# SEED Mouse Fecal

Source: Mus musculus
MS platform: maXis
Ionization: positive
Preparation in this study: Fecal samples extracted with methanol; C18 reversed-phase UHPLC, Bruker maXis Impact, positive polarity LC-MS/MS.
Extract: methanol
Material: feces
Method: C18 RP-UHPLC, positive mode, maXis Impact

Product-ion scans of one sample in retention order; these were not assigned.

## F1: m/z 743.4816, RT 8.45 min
99.0795:29 103.0379:19 117.0912:87 123.0421:34 131.0699:17 133.0859:16 137.0564:30 157.1044:30 157.1214:24 175.1324:58 181.0851:21 186.1244:18 193.0838:17 209.0783:18 233.1723:27 255.1199:17 343.1713:16 361.1829:18 389.2464:39 419.2244:26 447.2913:23 477.2645:26 563.3702:16 593.3535:25 651.3912:27 709.4332:31 710.4405:17 743.4802:999

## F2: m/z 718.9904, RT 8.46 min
87.0445:229 99.0794:235 103.0421:210 108.0866:285 115.0756:398 117.0913:999 123.0413:356 137.0579:223 157.1024:247 157.1212:325 161.0810:177 175.1319:639 181.0841:211 186.1220:289 197.0785:317 209.0805:295 233.1734:343 255.1200:197 375.1990:194 389.2493:476 433.2418:388 447.2932:293 491.2791:339 505.3344:188 549.3248:256 607.3688:220 665.3985:244 692.4658:242

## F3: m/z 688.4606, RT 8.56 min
89.0584:510 97.0637:468 117.0910:988 123.0416:999 137.0567:737 157.1206:481 175.1319:928 179.0656:437 181.0837:484 183.0620:522 197.0766:727 209.0785:553 237.1062:653 255.1191:919 271.1113:531 295.1476:466 313.1609:513 329.1554:879 385.1842:519 389.2130:463 447.2544:815 505.2967:636 563.3347:656 621.3724:606 679.4132:484 684.7685:774 685.1044:824 685.4365:615

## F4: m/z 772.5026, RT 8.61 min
99.0805:27 108.0851:17 115.0751:20 117.0904:64 123.0410:24 137.0579:14 157.1027:17 157.1205:23 175.1326:49 186.1233:27 197.0790:24 233.1736:22 313.1970:15 331.2132:14 361.1814:17 389.2496:38 419.2224:18 447.2892:27 477.2630:21 505.3303:23 535.3061:19 563.3743:15 593.3430:19 651.3859:21 709.4343:16 743.4997:15 767.4684:25 772.4990:999

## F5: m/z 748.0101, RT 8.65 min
99.0804:429 103.0397:244 108.0854:262 115.0754:368 117.0910:999 123.0417:317 133.0854:236 137.0569:372 157.1023:289 157.1214:267 175.1319:798 186.1214:289 197.0759:241 209.0798:253 211.0919:245 233.1752:415 255.1212:292 329.1521:226 375.1977:288 389.2459:430 433.2383:377 447.2907:443 491.2841:336 607.3619:251 665.4086:440 721.4871:251 723.4474:288 744.5049:275

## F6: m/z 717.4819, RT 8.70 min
99.0800:336 115.0738:215 117.0543:319 117.0910:999 123.0421:275 133.0856:394 157.1220:351 175.1317:633 179.0676:174 181.0814:286 195.0957:160 197.0760:337 197.1147:168 209.0766:173 211.0942:161 223.0927:165 233.1745:287 313.1579:195 329.1542:169 387.1946:215 389.2108:650 399.1963:162 447.2566:532 505.2936:508 563.3408:353 564.3411:166 621.3746:423 679.4211:332

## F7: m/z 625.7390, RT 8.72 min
117.0898:35 123.0398:22 133.0869:21 197.0766:26 209.0774:27 329.1552:22 331.9495:22 351.9608:26 389.2468:21 393.9704:39 415.9706:24 447.2894:26 455.9865:33 475.9879:32 477.9849:64 478.9905:32 539.9995:160 541.0038:82 558.0099:55 559.0157:41 622.0234:805 623.0259:999 624.0267:171 625.7346:292

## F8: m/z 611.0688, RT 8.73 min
108.0851:332 115.0741:377 117.0911:969 123.0413:698 123.0809:363 133.0840:686 137.0566:450 175.1327:963 177.1120:321 181.0817:406 195.1005:456 197.0773:398 209.0775:479 233.1742:348 237.1058:532 293.1316:338 295.1507:367 313.1976:442 329.1559:531 331.2064:464 389.2500:926 393.2076:407 411.2455:393 437.2316:381 447.2893:999 505.3303:708 527.3252:338 563.3641:322

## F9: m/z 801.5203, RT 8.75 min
87.0436:12 99.0805:20 103.0394:16 108.0857:23 115.0754:15 117.0904:48 123.0403:18 157.1015:17 157.1203:27 175.1325:40 186.1221:19 197.0778:11 233.1721:13 237.1098:13 361.1807:15 389.2480:18 419.2207:12 447.2907:18 477.2617:14 505.3304:15 535.3054:11 563.3733:11 593.3414:12 651.3864:17 709.4227:16 767.4718:20 798.5402:19 801.5179:999

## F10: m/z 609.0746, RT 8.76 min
117.0902:903 123.0417:999 133.0851:407 137.0570:575 179.0658:436 181.0836:807 193.0811:401 197.0765:819 211.0937:653 221.1169:458 251.1238:567 255.1205:665 293.1702:393 309.1660:479 313.1952:393 329.1533:416 331.2105:418 337.1580:383 365.1899:430 389.2470:827 393.2076:440 447.2888:673 505.3293:706 563.3680:387 567.3311:440 605.7161:508 606.0463:667 607.3077:442

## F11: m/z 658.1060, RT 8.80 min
89.0582:330 97.0649:324 99.0794:362 117.0898:451 123.0415:580 123.0813:327 133.0861:866 137.0548:560 139.0731:329 175.1307:999 177.1084:407 181.0811:597 193.0826:347 197.0752:536 209.0791:403 233.1750:438 237.1109:505 255.1178:329 295.1475:412 313.1575:336 329.1543:409 385.1786:341 389.2469:485 447.2838:423 563.3690:347 655.0809:393 655.4193:623 655.9304:517

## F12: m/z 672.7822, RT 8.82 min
87.0424:399 89.0576:372 99.0797:336 115.0755:439 117.0899:999 123.0407:751 133.0841:548 137.0553:390 175.1322:434 177.1111:276 181.0811:444 195.0994:315 197.0769:478 209.0771:354 233.1723:344 237.1064:283 255.1169:541 295.1485:281 329.1559:356 331.2019:283 389.2439:424 447.2879:553 505.3298:336 525.2847:295 563.3696:411 641.3659:354 670.4443:401 670.9590:274
